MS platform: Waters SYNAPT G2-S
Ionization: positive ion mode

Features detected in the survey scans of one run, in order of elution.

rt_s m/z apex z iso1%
1073 452.490 6.6e2 - -
1074 691.589 1.2e3 - -
1074 217.105 8.2e2 - -
1074 296.294 7.2e2 - -
1074 447.794 6.3e2 - -
1075 760.579 8.2e2 - -
1075 536.163 7.3e2 - -
1075 361.365 1.1e3 - -
1075 283.266 6.3e2 - -
1076 464.360 7.4e2 - -
1076 703.557 7.2e2 1 44
1076 612.173 6.9e2 - -
1076 832.238 6.1e2 1 71
1076 279.093 6.4e2 - -
1077 802.690 7.1e2 - -
1078 457.266 7.9e2 - -
1078 451.479 6.0e2 - -
1078 343.299 8.2e2 - -
1079 326.306 7.5e2 - -
1083 691.575 1.0e3 - -
1083 464.360 9.0e2 - -
1083 480.521 6.9e2 - -
1083 657.582 6.5e2 - -
1083 305.304 7.2e2 - -
1084 645.541 9.8e2 - -
1084 367.334 6.2e2 - -
1084 536.165 8.1e2 - -
1084 384.333 6.0e2 - -
1085 469.314 6.1e2 - -
1085 296.296 7.8e2 - -
1086 717.518 1.1e3 1 48
1086 338.340 6.0e2 - -
1086 514.533 1.0e3 - -
1086 265.252 9.8e2 - -
1086 247.242 7.9e2 - -
1086 304.261 1.0e3 - -
1086 612.181 1.1e3 1 49
1086 712.510 7.5e2 - -
1087 493.532 9.2e2 1 35
1087 533.526 6.8e2 - -
1087 480.485 8.2e2 - -
1087 605.550 6.6e2 - -
1087 661.531 6.4e2 - -
1087 673.552 6.3e2 - -
1088 695.536 7.3e2 1 51
1088 788.674 7.1e2 - -
1088 703.558 8.6e2 - -
1088 235.169 6.4e2 - -
1088 450.789 6.3e2 - -
1091 371.325 1.0e3 - -
1091 442.298 7.2e2 - -
1091 661.540 7.2e2 - -
1091 283.264 6.9e2 - -
1092 241.239 7.0e2 - -
1092 712.517 6.1e2 - -
1092 282.281 8.2e2 - -
1093 493.496 9.7e2 - -
1093 486.503 8.2e2 - -
1093 527.479 6.0e2 - -
1094 133.065 7.2e2 - -
1096 272.258 8.5e2 - -
1096 177.091 7.3e2 - -
1096 605.541 7.0e2 - -
1096 802.670 6.6e2 - -
1097 279.094 6.3e2 - -
1098 815.684 1.0e3 - -
1098 801.669 7.1e2 - -
1098 457.270 1.2e3 - -
1098 788.666 7.7e2 - -
1098 493.536 7.7e2 - -
1099 284.295 9.4e2 - -
1099 702.541 8.9e2 - -
1099 691.592 8.5e2 - -
1099 452.489 6.1e2 - -
1099 612.181 8.4e2 - -
1099 816.690 7.8e2 - -
1100 644.456 6.4e2 1 40
1101 760.584 7.4e2 1 70
1101 514.533 9.9e2 - -
1101 802.680 8.3e2 - -
1101 486.502 7.1e2 1 31
1101 182.963 5.9e2 - -
1101 464.357 8.8e2 - -
1101 717.524 8.5e2 - -
1101 269.099 6.1e2 - -
1102 656.580 1.2e3 - -
1104 507.548 6.5e2 - -
1104 814.693 7.8e2 - -
1104 493.537 6.8e2 - -
1105 816.707 7.9e2 - -
1105 535.541 6.6e2 - -
1105 507.512 6.5e2 - -
1105 612.181 1.1e3 - -
1105 355.070 9.7e2 1 37
1105 361.365 8.7e2 - -
1105 536.163 7.5e2 - -
1105 343.295 1.1e3 - -
1105 459.476 6.7e2 - -
1105 286.310 7.8e2 - -
1105 133.087 6.4e2 - -
